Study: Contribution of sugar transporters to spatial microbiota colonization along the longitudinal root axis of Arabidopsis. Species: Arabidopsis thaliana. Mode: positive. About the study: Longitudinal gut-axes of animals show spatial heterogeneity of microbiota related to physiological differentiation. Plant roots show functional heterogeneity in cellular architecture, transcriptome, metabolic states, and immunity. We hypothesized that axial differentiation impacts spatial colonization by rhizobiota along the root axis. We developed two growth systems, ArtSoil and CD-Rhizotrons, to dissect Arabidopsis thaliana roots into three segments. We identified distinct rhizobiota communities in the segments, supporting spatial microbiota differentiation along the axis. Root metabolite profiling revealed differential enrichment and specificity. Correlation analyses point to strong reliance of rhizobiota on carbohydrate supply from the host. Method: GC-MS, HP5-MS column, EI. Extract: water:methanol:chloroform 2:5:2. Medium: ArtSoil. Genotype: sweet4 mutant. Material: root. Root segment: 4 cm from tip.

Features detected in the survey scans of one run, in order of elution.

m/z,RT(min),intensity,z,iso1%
233.0,21.95,2.3e3,-,-
104.0,21.95,2.3e3,-,-
450.2,21.95,1.1e4,1,45
117.0,21.95,6.6e3,-,-
319.1,21.95,5.3e3,1,35
231.1,21.95,4.6e3,-,-
245.1,21.95,4.5e3,1,29
189.0,21.95,4.1e3,-,-
294.1,21.95,3.6e3,-,-
235.1,21.95,3.1e3,-,-
236.0,21.95,2.5e3,-,-
241.0,21.95,2.5e3,-,-
116.0,21.95,2.1e3,-,-
333.1,21.95,1.7e3,1,34
161.0,21.95,2.1e3,-,-
156.0,21.95,2.0e3,-,-
318.1,21.99,6.0e3,-,-
265.0,21.99,5.2e3,-,-
293.1,21.99,3.7e3,1,31
231.1,21.99,3.3e3,-,-
306.1,21.99,3.2e3,-,-
230.1,21.99,6.8e3,-,-
433.2,21.99,6.3e3,1,39
305.1,21.99,6.1e3,-,-
319.1,21.99,5.4e3,-,-
291.1,21.99,2.7e3,1,30
157.0,21.99,2.2e3,-,-
320.1,21.99,2.0e3,-,-
523.2,21.99,1.8e3,1,43
345.1,22.00,1.9e3,-,-
363.2,22.00,1.8e3,1,26
354.2,22.15,1.2e4,-,-
271.0,22.15,3.3e3,1,28
206.1,22.15,3.0e3,-,-
450.2,22.15,2.7e3,-,-
327.0,22.15,8.2e3,-,-
265.0,22.15,6.6e3,-,-
339.0,22.15,5.4e3,1,29
243.1,22.15,3.0e3,1,29
399.0,22.15,2.8e3,-,-
